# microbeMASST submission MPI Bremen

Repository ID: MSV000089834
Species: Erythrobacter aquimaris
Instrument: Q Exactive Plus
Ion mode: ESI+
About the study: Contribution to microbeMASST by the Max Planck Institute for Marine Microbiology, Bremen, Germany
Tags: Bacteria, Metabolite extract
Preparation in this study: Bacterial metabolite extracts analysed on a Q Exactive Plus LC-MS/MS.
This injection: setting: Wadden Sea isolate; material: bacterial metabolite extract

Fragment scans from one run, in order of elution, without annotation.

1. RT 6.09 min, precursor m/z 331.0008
strong (>30%): 98.9841
medium (5-30%): 194.1030 313.1394 176.9886
weak (<5%): 100.9885

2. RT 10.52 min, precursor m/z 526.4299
strong (>30%): 453.3416 435.3320
medium (5-30%): 74.0966 209.1639
weak (<5%): 336.2268 210.1477 493.5081 52.0302 229.0822

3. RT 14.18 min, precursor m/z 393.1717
strong (>30%): 393.1714 237.0222 299.1653
medium (5-30%): 349.1451 187.0394 348.1374 236.0143 67.8825 232.1864 376.2587 180.8324
weak (<5%): 143.0123 154.0928 110.9343 53.0100 96.9036

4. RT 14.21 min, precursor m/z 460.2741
strong (>30%): 415.2161 74.0968
medium (5-30%): 183.0680 121.0313 165.0572 217.1612 149.0621 303.0912 139.0422 277.1819 251.1659 147.0472 105.0368 353.1818
weak (<5%): 331.3166

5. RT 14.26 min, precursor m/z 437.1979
strong (>30%): 437.1974 299.1634 231.0650 349.1468 281.0484
medium (5-30%): 348.1404 67.8809 161.0237 159.0070 280.0416 179.9432
weak (<5%): 152.1163 59.9055

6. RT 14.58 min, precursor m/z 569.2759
strong (>30%): 331.1532 381.1372 261.1118 569.2766
medium (5-30%): 260.1018 380.1281 211.1292 259.0963 67.8844
weak (<5%): 331.7688 244.2518 222.0081

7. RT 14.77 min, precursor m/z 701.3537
strong (>30%): 419.2065 375.1789 299.1816 349.1638 348.1548 701.3548 425.1621 469.1859 468.1806 393.1896 305.1380
medium (5-30%): 343.2068 304.1298 463.2322 255.1557 513.2172 347.1473 392.1780 303.1230 498.3719 63.9458

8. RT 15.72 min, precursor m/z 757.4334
strong (>30%): 757.4355 431.2620 387.2343 437.2165 481.2432 343.2063
medium (5-30%): 393.1877 436.2081 480.2337 349.1641 475.2854 299.1811 111.0416 392.1813 155.0670 525.2670
weak (<5%): 348.1589 227.1236 573.0663 129.0393 183.0997 101.0276

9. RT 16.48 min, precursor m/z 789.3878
strong (>30%): 463.2317 393.1900 343.2073 513.2141 512.2063 392.1824
medium (5-30%): 391.1733 583.2525 419.1866 469.1711 511.1962 632.2258
weak (<5%): 111.0410 98.9962 102.8802 103.9769

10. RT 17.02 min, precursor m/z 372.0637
strong (>30%): 98.9842 174.9916
medium (5-30%): 250.9990 67.8892 233.8334 67.8927 363.6872 96.0660 133.0857 107.9767

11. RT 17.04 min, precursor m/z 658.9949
strong (>30%): 98.9842
medium (5-30%): 174.9916 176.9887 252.9962 156.0317

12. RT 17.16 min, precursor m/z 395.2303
strong (>30%): 378.2638 395.2310
medium (5-30%): 377.2610

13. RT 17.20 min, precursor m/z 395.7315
strong (>30%): 378.2636 395.7326
medium (5-30%): 377.2609
weak (<5%): 379.2666 302.1857

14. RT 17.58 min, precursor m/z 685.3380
strong (>30%): 409.1648 359.1815 408.1548 479.2052 529.1888 407.1460
medium (5-30%): 528.1801 685.3370 315.1551 227.1029 196.7918 419.4624
weak (<5%): 453.4618 84.1079

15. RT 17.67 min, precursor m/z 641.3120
strong (>30%): 365.1379 435.1784 315.1552 364.1294 485.1590 363.1216 484.1520
medium (5-30%): 641.3123 271.1283 67.8924 145.0603 67.8956 124.8600

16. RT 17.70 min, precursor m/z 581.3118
strong (>30%): 375.1794 305.1377 581.3122 425.1620 304.1302 255.1554 424.1534
medium (5-30%): 303.1213 349.1450 393.1729 261.1118 343.1909 211.1295 260.1048
weak (<5%): 227.1234 111.0416

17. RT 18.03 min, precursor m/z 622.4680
strong (>30%): 332.2231 350.2339
medium (5-30%): 124.0060 184.0728 250.2525 67.8961 368.2448 288.2164 136.8534
weak (<5%): 56.9296 246.9174

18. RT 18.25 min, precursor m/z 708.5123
strong (>30%): 536.5019 312.2885 495.2643
medium (5-30%): 551.3246 607.3821
weak (<5%): 299.2575

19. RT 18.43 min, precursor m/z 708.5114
strong (>30%): 536.5019 312.2882 495.2645
medium (5-30%): 551.3268 607.3859 89.0598 133.0853
weak (<5%): 439.1992 299.2565

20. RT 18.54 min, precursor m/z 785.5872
strong (>30%): 184.0725 357.2767
medium (5-30%): 185.0758
weak (<5%): 339.2674 67.8968 215.1783 86.0966

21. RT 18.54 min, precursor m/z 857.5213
strong (>30%): 651.3900 701.3720 700.3629
medium (5-30%): 857.5240 607.3616
weak (<5%): 271.1495 683.3607

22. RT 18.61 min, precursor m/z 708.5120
strong (>30%): 536.5013 312.2883 495.2646
medium (5-30%): 551.3266 607.3876 299.2584

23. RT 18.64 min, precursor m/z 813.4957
strong (>30%): 607.3636 657.3456 813.4958 656.3392
medium (5-30%): 184.0729 563.3374 271.1498
weak (<5%): 199.0942 607.4626

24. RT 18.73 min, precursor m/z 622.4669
strong (>30%): 350.2346 332.2234 184.0725 250.2518
medium (5-30%): 124.0062 368.2435 568.4345 586.4436 152.0368
weak (<5%): 95.0855 121.1009 135.1165 97.1016 312.0599 600.9744 249.2978 318.2083 579.8653 343.0127 457.4003 106.0188 78.0469

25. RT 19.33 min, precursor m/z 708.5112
strong (>30%): 536.5017 312.2881
medium (5-30%): 495.2646 551.3286
weak (<5%): 607.3888 294.2780 299.2564

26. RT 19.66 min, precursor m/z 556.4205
strong (>30%): 74.0968
medium (5-30%): 339.2892 277.1834 66.8834
weak (<5%): 483.3310 321.2093 89.0597

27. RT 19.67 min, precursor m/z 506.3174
strong (>30%): 506.3184 349.1623 350.1673 300.1850 299.1815
medium (5-30%): 348.1563 111.0414
weak (<5%): 183.0990 184.1025 255.1551 139.0724 155.0673 365.3037

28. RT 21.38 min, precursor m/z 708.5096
strong (>30%): 536.5020 495.2641 551.3264 312.2881
medium (5-30%): 607.3885 439.2025 299.2566 300.2610
weak (<5%): 57.0704 294.2781 89.0597 663.4462 95.0856

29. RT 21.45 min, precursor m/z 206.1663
strong (>30%): 191.1422 150.0261 149.0227
medium (5-30%): 206.1660 57.0705

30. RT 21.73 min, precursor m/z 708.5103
strong (>30%): 495.2641 536.5023 551.3267 312.2885
medium (5-30%): 607.3883 439.2021 299.2572
weak (<5%): 57.0704 663.4515 95.0855 294.2787

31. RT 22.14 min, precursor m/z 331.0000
strong (>30%): 98.9842
medium (5-30%): 176.9883
weak (<5%): 174.9918

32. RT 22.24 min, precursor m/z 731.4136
strong (>30%): 184.0727 195.0020 409.1541 411.1698 391.1430 427.1628
medium (5-30%): 375.1474 393.1599 237.1146 185.0766 429.1810 293.1776 181.0510 646.9859 432.3892 183.0302 103.0865 649.3481 449.6938 509.2377
weak (<5%): 247.1779 516.2180

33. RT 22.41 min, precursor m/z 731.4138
strong (>30%): 184.0728 195.0021 393.1564 411.1694 391.1419 427.1647 375.1481 409.1534
medium (5-30%): 237.1142 649.3585 429.1811 445.1749 209.0838 293.1753 89.0601 185.0768 432.1653 195.0668 433.7780 223.1003 266.9766 148.0527

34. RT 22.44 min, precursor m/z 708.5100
strong (>30%): 495.2643 551.3266 536.5023
medium (5-30%): 607.3887 312.2882 439.2012
weak (<5%): 299.2564 663.4521

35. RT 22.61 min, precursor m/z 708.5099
strong (>30%): 495.2639 551.3264 536.5021
medium (5-30%): 607.3885 312.2882 439.2012
weak (<5%): 663.4496

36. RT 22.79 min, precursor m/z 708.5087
strong (>30%): 495.2643 551.3265
medium (5-30%): 607.3887 536.5021 312.2884 439.2017
weak (<5%): 663.4501

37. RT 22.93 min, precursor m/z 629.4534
strong (>30%): 611.4430 527.3864 499.3184 555.3814 471.3238
medium (5-30%): 443.2561 415.2596 583.4470 57.0704 526.3755 517.3298 405.2036 461.2635 485.3030
weak (<5%): 573.3896 387.1942 429.2404 74.0966

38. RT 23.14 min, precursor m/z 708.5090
strong (>30%): 495.2638 551.3262
medium (5-30%): 607.3883 536.5018 312.2881 439.2019
weak (<5%): 663.4481

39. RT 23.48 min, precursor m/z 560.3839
strong (>30%): 403.2008 459.2637
medium (5-30%): 347.1393 180.1377 352.1498 515.3281
weak (<5%): 74.0968 304.2978 380.8106 462.0855 74.9283 197.0143

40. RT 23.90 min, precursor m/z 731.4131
strong (>30%): 184.0725 411.1696 195.0017 409.1521 391.1429 375.1480 393.1588 427.1652 237.1132
medium (5-30%): 416.1729 649.3577 429.1794 293.1757 389.1272 209.0826 185.0755 445.1757 195.0674 434.1806 181.0515 238.9873
weak (<5%): 373.1357

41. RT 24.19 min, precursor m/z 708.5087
strong (>30%): 495.2638 551.3262
medium (5-30%): 607.3881 536.5015 439.2013 312.2879

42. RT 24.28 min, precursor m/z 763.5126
strong (>30%): 101.0708 59.0609
medium (5-30%): 60.0449

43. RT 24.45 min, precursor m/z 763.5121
strong (>30%): 101.0708 59.0609
medium (5-30%): 60.0449

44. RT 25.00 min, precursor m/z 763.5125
strong (>30%): 101.0709 59.0609
medium (5-30%): 60.0449

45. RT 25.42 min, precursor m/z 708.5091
strong (>30%): 495.2639 551.3261
medium (5-30%): 607.3880 536.5019 439.2010 312.2881
weak (<5%): 663.4518

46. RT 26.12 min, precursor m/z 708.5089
strong (>30%): 495.2639 551.3265
medium (5-30%): 607.3885 439.2017 536.5020 312.2878
weak (<5%): 663.4502

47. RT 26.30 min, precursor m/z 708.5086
strong (>30%): 495.2637 551.3260
medium (5-30%): 607.3879 439.2012 536.5018 312.2881

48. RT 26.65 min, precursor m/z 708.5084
strong (>30%): 495.2639 551.3264
medium (5-30%): 607.3884 439.2015 536.5026 312.2882
weak (<5%): 663.4512

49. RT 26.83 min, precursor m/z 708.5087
strong (>30%): 495.2639 551.3263
medium (5-30%): 607.3884 439.2012 536.5023 312.2883

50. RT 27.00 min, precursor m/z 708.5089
strong (>30%): 495.2637 551.3261
medium (5-30%): 607.3881 439.2013 536.5022
weak (<5%): 312.2884
